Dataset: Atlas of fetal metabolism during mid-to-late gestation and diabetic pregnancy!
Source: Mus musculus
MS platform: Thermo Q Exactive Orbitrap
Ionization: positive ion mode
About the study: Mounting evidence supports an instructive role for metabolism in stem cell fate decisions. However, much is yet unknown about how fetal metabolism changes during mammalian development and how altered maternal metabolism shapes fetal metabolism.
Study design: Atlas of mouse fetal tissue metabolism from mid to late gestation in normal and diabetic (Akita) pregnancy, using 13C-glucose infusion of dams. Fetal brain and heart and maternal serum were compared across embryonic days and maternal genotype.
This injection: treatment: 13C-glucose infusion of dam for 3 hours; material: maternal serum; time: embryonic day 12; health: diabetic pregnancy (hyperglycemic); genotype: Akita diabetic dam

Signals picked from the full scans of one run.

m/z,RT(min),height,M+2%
309.1795,24.85,3.7e3,-
209.0591,24.91,3.7e3,-
495.9323,24.97,4.4e3,-
211.1432,25.03,4.6e3,-
242.1740,25.03,4.0e3,-
171.1197,25.09,6.4e3,-
219.1946,25.09,4.6e3,-
195.1372,25.09,3.8e3,-
380.3350,25.15,3.8e3,-
212.1108,25.21,4.4e3,-
408.3666,25.21,3.9e3,-
230.2469,25.27,5.9e4,-
205.1176,25.27,3.7e3,-
304.2985,25.33,1.2e4,-
224.1275,25.33,3.3e3,-
212.1773,25.39,2.7e4,-
239.2360,25.39,4.6e3,-
194.1284,25.39,3.6e3,-
212.1153,25.45,1.0e4,-
139.0749,25.45,4.0e3,-
138.0545,25.51,4.0e3,-
194.1535,25.56,4.9e3,-
405.2203,25.56,4.7e3,-
241.1436,25.56,4.1e3,-
122.0963,25.56,3.6e3,-
228.2676,25.62,7.8e3,-
237.1848,25.62,3.4e3,-
199.0960,25.62,3.2e3,-
185.0915,25.74,4.8e3,-
225.1836,25.74,4.7e3,-
150.1201,25.74,4.0e3,-
134.0444,25.74,3.5e3,-
202.2158,25.80,2.6e4,-
241.2154,25.80,4.5e3,-
201.1478,25.80,4.4e3,-
150.0756,25.80,4.3e3,-
209.0593,25.80,3.9e3,-
168.0957,25.80,3.9e3,-
148.0963,25.80,3.7e3,-
171.1371,25.85,2.4e4,-
170.1537,25.85,4.6e3,-
366.2089,25.85,4.3e3,-
460.0328,25.85,4.0e3,-
239.1772,25.85,3.9e3,-
240.1348,25.85,3.9e3,-
204.0859,25.85,3.7e3,-
211.0664,25.85,3.5e3,-
171.1197,25.91,6.7e3,-
265.1652,25.91,3.8e3,-
212.1364,25.97,8.9e3,-
186.1063,25.97,4.3e3,-
226.1216,25.97,3.9e3,-
341.2165,26.03,5.0e3,-
262.9422,26.03,4.0e3,-
258.2052,26.03,4.0e3,-
327.0762,26.09,5.3e3,-
188.0911,26.09,4.2e3,-
104.0426,26.15,4.0e3,-
370.1844,26.15,3.9e3,-
264.2521,26.15,3.7e3,-
200.2365,26.21,7.0e3,-
213.1950,26.21,6.1e3,-
187.2242,26.21,4.6e3,-
192.1377,26.21,4.1e3,-
324.1428,26.21,3.9e3,-
150.0756,26.21,3.7e3,-
143.0698,26.27,3.9e3,-
243.1943,26.27,3.9e3,-
212.0699,26.32,5.8e3,-
212.0592,26.38,3.1e4,-
171.1726,26.38,1.2e4,-
171.0876,26.38,1.2e4,-
214.2158,26.38,6.1e3,-
174.1846,26.38,5.7e3,-
224.0906,26.38,3.9e3,-
380.3352,26.38,3.9e3,-
215.1015,26.38,3.8e3,-
158.1898,26.44,3.5e4,-
366.2088,26.50,4.2e3,-
141.0653,26.50,4.1e3,-
343.2041,26.50,3.8e3,-
452.3925,26.50,3.5e3,-
122.0962,26.56,4.4e3,-
140.0701,26.56,4.4e3,-
139.0861,26.56,3.4e3,-
171.1371,26.62,2.4e4,-
186.2210,26.68,3.4e4,-
159.1932,26.68,4.4e3,-
212.1753,26.73,4.1e4,-
161.1167,26.73,4.0e3,-
117.0909,26.73,3.5e3,-
241.1437,26.79,4.2e3,-
155.0809,26.79,4.2e3,-
201.1477,26.85,4.2e3,-
215.1380,26.85,4.1e3,-
212.0149,26.91,2.2e4,-
171.1197,26.91,6.4e3,-
137.0245,26.91,4.3e3,-
199.0961,26.91,3.8e3,-
241.2154,26.96,3.8e3,-
